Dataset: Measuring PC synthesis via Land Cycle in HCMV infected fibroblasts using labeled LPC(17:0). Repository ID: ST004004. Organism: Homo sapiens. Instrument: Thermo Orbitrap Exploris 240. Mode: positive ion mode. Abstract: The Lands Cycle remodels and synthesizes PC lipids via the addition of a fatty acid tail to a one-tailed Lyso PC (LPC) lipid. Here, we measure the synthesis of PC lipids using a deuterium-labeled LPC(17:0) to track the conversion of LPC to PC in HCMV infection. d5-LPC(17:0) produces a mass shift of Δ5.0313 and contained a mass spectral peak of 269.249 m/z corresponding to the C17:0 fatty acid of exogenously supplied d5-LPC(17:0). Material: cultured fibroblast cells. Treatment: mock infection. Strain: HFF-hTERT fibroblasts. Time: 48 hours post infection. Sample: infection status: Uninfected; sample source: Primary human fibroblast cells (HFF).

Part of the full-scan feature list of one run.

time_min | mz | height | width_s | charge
1.95 | 395.243 | 1.0e5 | 3 | -
1.96 | 369.152 | 1.1e5 | 11 | -
1.96 | 425.042 | 1.0e5 | 8 | -
1.96 | 484.918 | 8.7e4 | 3 | -
1.96 | 219.175 | 7.8e4 | 4 | -
1.97 | 1040.281 | 3.9e5 | 8 | 1
1.97 | 756.256 | 2.3e5 | 20 | -
1.97 | 311.185 | 1.3e5 | 13 | -
1.98 | 323.185 | 6.0e5 | 13 | 1
1.98 | 439.285 | 4.9e5 | 14 | -
1.98 | 346.974 | 3.1e5 | 24 | -
1.98 | 952.229 | 1.7e5 | 18 | -
1.98 | 361.080 | 1.6e5 | 17 | -
1.98 | 595.144 | 1.5e5 | 17 | -
1.98 | 311.130 | 1.2e5 | 5 | -
1.98 | 379.248 | 1.2e5 | 10 | -
1.98 | 688.197 | 9.6e4 | 5 | -
1.99 | 484.288 | 2.9e5 | 14 | -
1.99 | 444.240 | 2.5e5 | 12 | -
1.99 | 483.292 | 1.6e5 | 11 | -
1.99 | 602.447 | 1.4e5 | 3 | -
1.99 | 528.223 | 1.4e5 | 13 | -
1.99 | 461.211 | 1.1e5 | 8 | -
1.99 | 386.291 | 8.1e4 | 7 | -
2.01 | 502.126 | 1.1e5 | 3 | -
2.01 | 499.382 | 7.8e4 | 3 | -
2.02 | 699.256 | 1.2e5 | 5 | -
2.02 | 454.108 | 1.1e5 | 8 | -
2.03 | 484.363 | 1.2e5 | 5 | -
2.04 | 418.259 | 1.6e5 | 15 | -
2.05 | 304.300 | 2.3e5 | 9 | -
2.05 | 485.008 | 1.2e5 | 25 | -
2.06 | 559.425 | 7.3e5 | 22 | 1
2.06 | 516.223 | 3.1e5 | 11 | -
2.06 | 498.378 | 2.7e5 | 13 | -
2.06 | 375.096 | 1.9e5 | 16 | -
2.06 | 892.266 | 1.7e5 | 6 | -
2.06 | 574.264 | 1.4e5 | 16 | -
2.06 | 660.489 | 1.2e5 | 6 | -
2.06 | 488.110 | 1.0e5 | 6 | -
2.08 | 441.224 | 1.1e5 | 9 | -
2.09 | 502.385 | 1.4e5 | 14 | -
2.10 | 341.066 | 4.9e5 | 27 | -
2.10 | 286.137 | 1.9e5 | 14 | -
2.10 | 475.150 | 1.6e5 | 28 | -
2.11 | 338.267 | 4.6e5 | 14 | 1
2.11 | 466.314 | 3.0e5 | 7 | -
2.11 | 465.032 | 2.4e5 | 11 | -
2.11 | 711.226 | 2.3e5 | 12 | -
2.11 | 483.272 | 1.1e5 | 3 | -
2.12 | 505.335 | 1.4e5 | 5 | -
2.12 | 294.243 | 1.3e5 | 6 | -
2.12 | 449.153 | 1.1e5 | 3 | -
2.13 | 336.251 | 1.8e5 | 12 | -
2.13 | 426.322 | 1.7e5 | 4 | -
2.13 | 602.447 | 1.3e5 | 7 | -
2.13 | 219.174 | 9.4e4 | 7 | -
2.14 | 237.076 | 2.0e5 | 38 | -
2.14 | 834.239 | 9.0e4 | 8 | -
2.15 | 249.182 | 4.0e5 | 11 | -
2.15 | 423.048 | 3.8e5 | 14 | -
2.15 | 432.126 | 2.4e5 | 25 | -
2.15 | 1045.237 | 1.2e5 | 6 | -
2.16 | 625.237 | 1.2e5 | 5 | -
2.18 | 1233.328 | 1.8e5 | 4 | -
2.18 | 1189.301 | 1.7e5 | 11 | -
2.18 | 359.076 | 1.3e5 | 9 | -
2.19 | 833.241 | 1.5e5 | 19 | -
2.22 | 794.168 | 1.7e5 | 12 | -
2.23 | 832.948 | 1.6e5 | 4 | -
2.24 | 715.033 | 3.7e5 | 23 | -
2.24 | 717.031 | 2.9e5 | 11 | -
2.24 | 772.992 | 2.6e5 | 13 | -
2.24 | 311.185 | 1.3e5 | 6 | -
2.24 | 478.316 | 1.1e5 | 5 | -
2.25 | 1188.297 | 2.9e5 | 41 | -
2.25 | 719.045 | 2.7e5 | 6 | -
2.25 | 398.262 | 2.5e5 | 5 | -
2.25 | 875.258 | 2.4e5 | 4 | -
2.25 | 489.195 | 2.2e5 | 3 | -
2.25 | 207.065 | 1.8e5 | 15 | -
2.26 | 415.289 | 3.6e5 | 6 | -
2.26 | 698.254 | 2.4e5 | 6 | -
2.26 | 745.174 | 1.9e5 | 6 | -
2.26 | 618.469 | 1.8e5 | 13 | -
2.27 | 683.216 | 3.3e5 | 24 | -
2.27 | 687.168 | 2.6e5 | 13 | -
2.27 | 468.332 | 2.0e5 | 13 | -
2.28 | 1221.275 | 3.3e5 | 24 | -
2.28 | 687.202 | 2.9e5 | 5 | -
2.28 | 774.989 | 2.5e5 | 8 | -
2.28 | 280.263 | 2.4e5 | 8 | -
2.30 | 488.191 | 6.6e5 | 13 | -
2.30 | 471.165 | 5.4e5 | 18 | -
2.30 | 668.107 | 3.5e5 | 29 | -
2.30 | 709.017 | 3.2e5 | 16 | -
2.30 | 541.394 | 2.6e5 | 8 | -
2.31 | 904.271 | 7.4e5 | 8 | -
2.31 | 1029.233 | 3.3e5 | 14 | -
2.31 | 436.269 | 3.1e5 | 4 | -
2.31 | 342.199 | 3.1e5 | 14 | -
2.31 | 1232.325 | 2.8e5 | 8 | -
2.32 | 729.074 | 3.5e5 | 29 | -
2.32 | 1293.161 | 2.5e5 | 4 | -
2.33 | 676.238 | 5.6e5 | 5 | -
2.33 | 394.222 | 3.2e5 | 13 | -
2.33 | 608.176 | 3.0e5 | 24 | -
2.34 | 1237.209 | 5.0e5 | 14 | -
2.34 | 760.221 | 4.3e5 | 18 | -
2.34 | 760.188 | 3.4e5 | 11 | -
2.34 | 1349.118 | 2.0e5 | 11 | -
2.35 | 1214.313 | 6.1e5 | 9 | -
2.35 | 296.258 | 3.5e5 | 14 | -
2.35 | 1260.218 | 3.0e5 | 16 | -
2.35 | 650.223 | 2.9e5 | 8 | -
2.36 | 660.074 | 3.3e5 | 19 | -
2.36 | 280.263 | 2.4e5 | 19 | -
2.36 | 637.191 | 2.2e5 | 4 | -
2.37 | 723.284 | 3.9e5 | 16 | -
2.38 | 874.255 | 4.9e5 | 32 | -
2.38 | 355.070 | 2.0e5 | 8 | -
2.39 | 427.139 | 6.0e5 | 29 | -
2.41 | 617.090 | 3.0e5 | 23 | -
2.41 | 612.182 | 1.8e5 | 4 | -
2.42 | 273.091 | 5.6e5 | 39 | -
2.42 | 550.170 | 4.3e5 | 24 | -
2.42 | 711.013 | 3.1e5 | 8 | -
2.42 | 367.238 | 2.7e5 | 16 | -
2.42 | 914.323 | 2.4e5 | 4 | -
2.42 | 423.048 | 2.4e5 | 13 | -
2.42 | 468.332 | 2.3e5 | 6 | -
2.42 | 1343.099 | 2.0e5 | 7 | -
2.43 | 680.260 | 5.2e5 | 38 | -
2.43 | 1295.174 | 2.4e5 | 4 | -
2.43 | 1285.142 | 2.2e5 | 6 | -
2.44 | 298.274 | 5.8e5 | 26 | -
2.44 | 1191.216 | 3.5e5 | 25 | -
2.44 | 1345.099 | 2.7e5 | 14 | -
2.46 | 1215.316 | 3.7e5 | 21 | -
2.46 | 1174.299 | 2.9e5 | 15 | -
2.46 | 487.215 | 2.2e5 | 3 | -
2.46 | 551.174 | 2.1e5 | 7 | -
2.47 | 623.166 | 3.9e5 | 8 | -
2.47 | 415.288 | 3.7e5 | 9 | -
2.47 | 978.244 | 2.3e5 | 11 | -
2.47 | 618.469 | 1.6e5 | 4 | -
2.48 | 274.094 | 1.4e5 | 5 | -
2.49 | 651.057 | 3.7e5 | 10 | -
2.49 | 717.031 | 2.2e5 | 16 | -
2.49 | 399.178 | 1.4e5 | 4 | -
2.50 | 441.225 | 1.6e5 | 7 | -
2.51 | 1286.145 | 2.1e5 | 8 | 1
2.52 | 296.258 | 2.2e5 | 16 | -
2.52 | 1293.162 | 1.5e5 | 8 | -
2.54 | 445.168 | 2.5e5 | 23 | -
2.55 | 478.315 | 1.6e5 | 5 | -
2.56 | 235.169 | 3.0e5 | 71 | -
2.56 | 834.240 | 2.3e5 | 14 | -
2.56 | 489.154 | 2.1e5 | 14 | -
2.56 | 768.973 | 1.7e5 | 15 | -
2.56 | 466.315 | 1.5e5 | 16 | -
2.57 | 1179.253 | 2.6e5 | 11 | -
2.57 | 249.183 | 2.1e5 | 5 | -
2.57 | 637.190 | 1.9e5 | 9 | -
2.58 | 1040.283 | 1.7e5 | 4 | -
2.59 | 733.550 | 4.3e5 | 25 | -
2.59 | 813.204 | 2.0e5 | 19 | -
2.60 | 1285.144 | 2.5e5 | 7 | -
2.60 | 1295.170 | 2.3e5 | 6 | -
2.61 | 677.243 | 1.7e5 | 7 | -
2.61 | 431.124 | 1.5e5 | 6 | -
2.61 | 952.229 | 1.4e5 | 6 | -
2.61 | 978.244 | 1.2e5 | 5 | -
2.62 | 774.989 | 1.7e5 | 11 | -
2.63 | 766.975 | 2.3e5 | 10 | -
2.64 | 676.511 | 2.3e5 | 8 | -
2.64 | 231.035 | 1.8e5 | 8 | -
2.65 | 684.094 | 5.2e5 | 45 | 1
2.65 | 710.019 | 1.6e5 | 8 | -
2.68 | 833.239 | 4.5e5 | 25 | -
2.68 | 680.235 | 2.0e5 | 11 | -
2.69 | 1221.276 | 1.5e5 | 6 | -
2.70 | 551.174 | 1.6e5 | 7 | -
2.70 | 468.332 | 1.6e5 | 13 | -
2.70 | 209.117 | 1.4e5 | 16 | -
2.71 | 915.326 | 4.1e5 | 18 | -
2.71 | 391.284 | 1.7e5 | 6 | -
2.71 | 274.094 | 1.7e5 | 4 | -
2.74 | 249.183 | 2.1e5 | 13 | -
2.74 | 699.255 | 1.3e5 | 6 | -
2.74 | 666.245 | 1.1e5 | 8 | -
2.76 | 468.368 | 3.2e5 | 11 | 1
2.76 | 797.062 | 1.1e5 | 7 | -
2.77 | 914.323 | 5.3e5 | 21 | -
2.77 | 1066.298 | 2.8e5 | 26 | 1
2.77 | 834.240 | 1.9e5 | 12 | -
2.77 | 1232.325 | 1.7e5 | 11 | -
2.77 | 677.243 | 1.6e5 | 6 | -
2.77 | 506.181 | 1.4e5 | 7 | -
2.77 | 1189.301 | 1.4e5 | 11 | -
